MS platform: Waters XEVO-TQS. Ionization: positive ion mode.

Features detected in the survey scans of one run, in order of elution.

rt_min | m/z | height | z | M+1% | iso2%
0.92 | 170.906 | 2.5e6 | - | - | -
0.92 | 130.902 | 2.3e6 | - | - | -
0.92 | 130.070 | 2.0e6 | - | - | -
0.94 | 144.088 | 3.2e6 | - | - | -
0.94 | 140.439 | 3.2e6 | - | - | -
0.94 | 123.414 | 3.2e6 | - | - | -
0.94 | 138.647 | 2.5e6 | - | - | -
0.94 | 159.577 | 2.4e6 | - | - | -
0.94 | 74.898 | 2.3e6 | - | - | -
0.94 | 125.654 | 2.2e6 | - | - | -
0.94 | 133.847 | 1.7e6 | - | - | -
0.95 | 131.863 | 3.3e6 | - | - | -
0.95 | 198.492 | 2.1e6 | - | - | -
0.97 | 56.208 | 3.0e6 | - | - | -
0.97 | 256.865 | 2.9e6 | - | - | -
0.97 | 132.823 | 2.8e6 | - | - | -
0.99 | 156.633 | 2.6e6 | - | - | -
0.99 | 156.056 | 2.5e6 | - | - | -
0.99 | 171.034 | 2.2e6 | - | - | -
0.99 | 133.783 | 1.7e6 | - | - | -
1.00 | 150.360 | 3.2e6 | - | - | -
1.00 | 115.477 | 2.9e6 | - | - | -
1.00 | 167.065 | 2.7e6 | - | - | -
1.00 | 157.017 | 2.6e6 | - | - | -
1.00 | 133.719 | 2.0e6 | - | - | -
1.00 | 132.695 | 1.9e6 | - | - | -
1.02 | 176.474 | 3.7e6 | - | - | -
1.02 | 60.497 | 3.3e6 | - | - | -
1.02 | 166.105 | 3.3e6 | - | - | -
1.02 | 156.441 | 2.4e6 | - | - | -
1.02 | 177.882 | 2.2e6 | - | - | -
1.02 | 122.326 | 2.1e6 | - | - | -
1.04 | 130.646 | 2.6e6 | - | - | -
1.04 | 155.736 | 2.3e6 | - | - | -
1.04 | 141.207 | 2.1e6 | - | - | -
1.05 | 115.541 | 3.4e6 | - | - | -
1.05 | 149.272 | 3.4e6 | - | - | -
1.05 | 115.605 | 2.9e6 | - | - | -
1.05 | 114.901 | 2.7e6 | - | - | -
1.05 | 140.759 | 2.6e6 | - | - | -
1.05 | 155.992 | 2.5e6 | - | - | -
1.05 | 99.988 | 2.3e6 | - | - | -
1.05 | 171.290 | 2.2e6 | - | - | -
1.05 | 84.499 | 1.8e6 | - | - | -
1.07 | 61.201 | 2.9e6 | - | - | -
1.07 | 144.536 | 2.8e6 | - | - | -
1.07 | 180.314 | 2.7e6 | - | - | -
1.07 | 143.639 | 2.7e6 | - | - | -
1.07 | 182.811 | 2.5e6 | - | - | -
1.07 | 177.370 | 2.2e6 | - | - | -
1.07 | 156.697 | 2.1e6 | - | - | -
1.07 | 142.359 | 2.0e6 | - | - | -
1.09 | 143.832 | 4.1e6 | - | - | -
1.09 | 218.717 | 3.2e6 | - | - | -
1.09 | 116.373 | 3.1e6 | - | - | -
1.09 | 160.409 | 3.1e6 | - | - | -
1.09 | 98.324 | 2.6e6 | - | - | -
1.10 | 144.152 | 3.9e6 | - | - | -
1.10 | 142.423 | 2.8e6 | - | - | -
1.10 | 159.897 | 2.3e6 | - | - | -
1.12 | 125.910 | 2.4e6 | - | - | -
1.12 | 181.339 | 2.2e6 | - | - | -
1.14 | 84.947 | 3.6e6 | - | - | -
1.14 | 144.728 | 3.0e6 | - | - | -
1.14 | 133.847 | 2.1e6 | - | - | -
1.15 | 61.073 | 3.5e6 | - | - | -
1.15 | 116.181 | 3.0e6 | - | - | -
1.15 | 167.065 | 2.8e6 | - | - | -
1.15 | 161.369 | 2.6e6 | - | - | -
1.15 | 111.381 | 2.3e6 | - | - | -
1.15 | 105.876 | 2.1e6 | - | - | -
1.17 | 127.830 | 6.4e6 | - | - | -
1.17 | 59.345 | 4.5e6 | - | - | -
1.17 | 122.326 | 3.9e6 | - | - | -
1.17 | 99.988 | 3.8e6 | - | - | -
1.17 | 145.176 | 3.7e6 | - | - | -
1.17 | 84.627 | 3.5e6 | - | - | -
1.17 | 113.237 | 3.3e6 | - | - | -
1.17 | 121.110 | 3.3e6 | - | - | -
1.17 | 131.799 | 3.2e6 | - | - | -
1.17 | 132.887 | 3.1e6 | - | - | -
1.17 | 141.143 | 3.0e6 | - | - | -
1.17 | 128.342 | 2.8e6 | - | - | -
1.17 | 156.056 | 2.1e6 | - | - | -
1.17 | 103.892 | 2.0e6 | - | - | -
1.19 | 74.194 | 6.5e6 | - | - | -
1.19 | 74.322 | 5.6e6 | - | - | -
1.19 | 112.789 | 4.0e6 | - | - | -
1.19 | 87.827 | 3.9e6 | - | - | -
1.19 | 70.034 | 3.9e6 | - | - | -
1.19 | 55.696 | 3.9e6 | - | - | -
1.19 | 60.753 | 3.9e6 | - | - | -
1.19 | 105.940 | 3.8e6 | - | - | -
1.19 | 129.686 | 3.5e6 | - | - | -
1.19 | 87.635 | 3.1e6 | - | - | -
1.19 | 150.360 | 2.9e6 | - | - | -
1.19 | 88.211 | 2.9e6 | - | - | -
1.19 | 87.699 | 2.9e6 | - | - | -
1.19 | 60.561 | 2.8e6 | - | - | -
1.19 | 120.854 | 2.8e6 | - | - | -
1.19 | 87.507 | 2.5e6 | - | - | -
1.19 | 101.012 | 2.4e6 | - | - | -
1.19 | 69.522 | 2.3e6 | - | - | -
1.19 | 88.275 | 2.2e6 | - | - | -
1.19 | 75.026 | 2.0e6 | - | - | -
1.20 | 131.223 | 6.8e6 | - | - | -
1.20 | 131.094 | 6.2e6 | - | - | -
1.20 | 130.710 | 6.0e6 | - | - | -
1.20 | 130.966 | 5.9e6 | - | - | -
1.20 | 130.838 | 5.7e6 | - | - | -
1.20 | 130.646 | 5.7e6 | - | - | -
1.20 | 131.030 | 5.3e6 | - | - | -
1.20 | 130.518 | 4.6e6 | - | - | -
1.20 | 112.533 | 4.4e6 | - | - | -
1.20 | 131.286 | 4.2e6 | - | - | -
1.20 | 130.582 | 4.1e6 | - | - | -
1.20 | 113.045 | 3.9e6 | - | - | -
1.20 | 87.763 | 3.6e6 | - | - | -
1.20 | 100.052 | 3.4e6 | - | - | -
1.20 | 100.116 | 3.4e6 | - | - | -
1.20 | 121.046 | 3.3e6 | - | - | -
1.20 | 113.173 | 3.2e6 | - | - | -
1.20 | 56.144 | 3.0e6 | - | - | -
1.20 | 128.854 | 2.8e6 | - | - | -
1.20 | 81.747 | 2.7e6 | - | - | -
1.20 | 120.918 | 2.6e6 | - | - | -
1.20 | 127.510 | 2.6e6 | - | - | -
1.20 | 102.036 | 2.6e6 | - | - | -
1.20 | 113.941 | 2.4e6 | - | - | -
1.22 | 112.917 | 4.7e6 | - | - | -
1.22 | 112.661 | 4.0e6 | - | - | -
1.22 | 130.070 | 4.0e6 | - | - | -
1.22 | 112.725 | 3.9e6 | - | - | -
1.22 | 127.574 | 3.9e6 | - | - | -
1.22 | 112.853 | 3.8e6 | - | - | -
1.22 | 129.622 | 3.8e6 | - | - | -
1.22 | 129.750 | 3.7e6 | - | - | -
1.22 | 131.863 | 3.7e6 | - | - | -
1.22 | 130.006 | 3.6e6 | - | - | -
1.22 | 129.942 | 3.6e6 | - | - | -
1.22 | 130.262 | 3.4e6 | - | - | -
1.22 | 55.824 | 3.1e6 | - | - | -
1.22 | 121.430 | 3.1e6 | - | - | -
1.22 | 129.814 | 3.1e6 | - | - | -
1.22 | 112.597 | 3.0e6 | - | - | -
1.22 | 138.967 | 2.8e6 | - | - | -
1.22 | 125.974 | 2.8e6 | - | - | -
1.22 | 126.166 | 2.8e6 | - | - | -
1.22 | 128.918 | 2.7e6 | - | - | -
1.22 | 125.846 | 2.7e6 | - | - | -
1.22 | 118.357 | 2.6e6 | - | - | -
1.22 | 119.062 | 2.6e6 | - | - | -
1.22 | 170.778 | 2.5e6 | - | - | -
1.22 | 100.180 | 2.4e6 | - | - | -
1.22 | 74.706 | 2.2e6 | - | - | -
1.22 | 99.860 | 2.2e6 | - | - | -
1.24 | 149.144 | 5.9e6 | - | - | -
1.24 | 129.558 | 4.7e6 | - | - | -
1.24 | 121.558 | 4.7e6 | - | - | -
1.24 | 87.955 | 4.7e6 | - | - | -
1.24 | 129.878 | 4.5e6 | - | - | -
1.24 | 121.494 | 4.1e6 | - | - | -
1.24 | 73.426 | 3.9e6 | - | - | -
1.24 | 131.671 | 3.9e6 | - | - | -
1.24 | 132.055 | 3.8e6 | - | - | -
1.24 | 88.147 | 3.7e6 | - | - | -
1.24 | 130.134 | 3.6e6 | - | - | -
1.24 | 130.198 | 3.6e6 | - | - | -
1.24 | 112.981 | 3.6e6 | - | - | -
1.24 | 129.494 | 3.6e6 | - | - | -
1.24 | 56.080 | 3.5e6 | - | - | -
1.24 | 143.960 | 3.4e6 | - | - | -
1.24 | 120.790 | 3.3e6 | - | - | -
1.24 | 99.796 | 3.0e6 | - | - | -
1.24 | 120.982 | 2.6e6 | - | - | -
1.24 | 118.934 | 2.4e6 | - | - | -
1.24 | 161.753 | 2.3e6 | - | - | -
1.24 | 170.842 | 2.3e6 | - | - | -
1.24 | 114.069 | 2.1e6 | - | - | -
1.25 | 74.258 | 6.9e6 | - | - | -
1.25 | 84.755 | 4.8e6 | - | - | -
1.25 | 148.504 | 4.0e6 | - | - | -
1.25 | 145.112 | 3.8e6 | - | - | -
1.25 | 121.174 | 3.5e6 | - | - | -
1.25 | 131.543 | 3.5e6 | - | - | -
1.25 | 144.984 | 3.5e6 | - | - | -
1.25 | 149.208 | 3.4e6 | - | - | -
1.25 | 131.991 | 3.2e6 | - | - | -
1.25 | 138.583 | 3.0e6 | - | - | -
1.25 | 128.982 | 2.9e6 | - | - | -
1.25 | 85.203 | 2.9e6 | - | - | -
1.25 | 138.839 | 2.9e6 | - | - | -
1.25 | 139.095 | 2.8e6 | - | - | -
1.25 | 96.660 | 2.7e6 | - | - | -
1.25 | 155.800 | 2.5e6 | - | - | -
1.25 | 74.898 | 2.5e6 | - | - | -
1.25 | 133.975 | 2.4e6 | - | - | -
1.27 | 138.775 | 3.0e6 | - | - | -
1.29 | 56.016 | 3.8e6 | - | - | -
1.29 | 55.952 | 3.6e6 | - | - | -
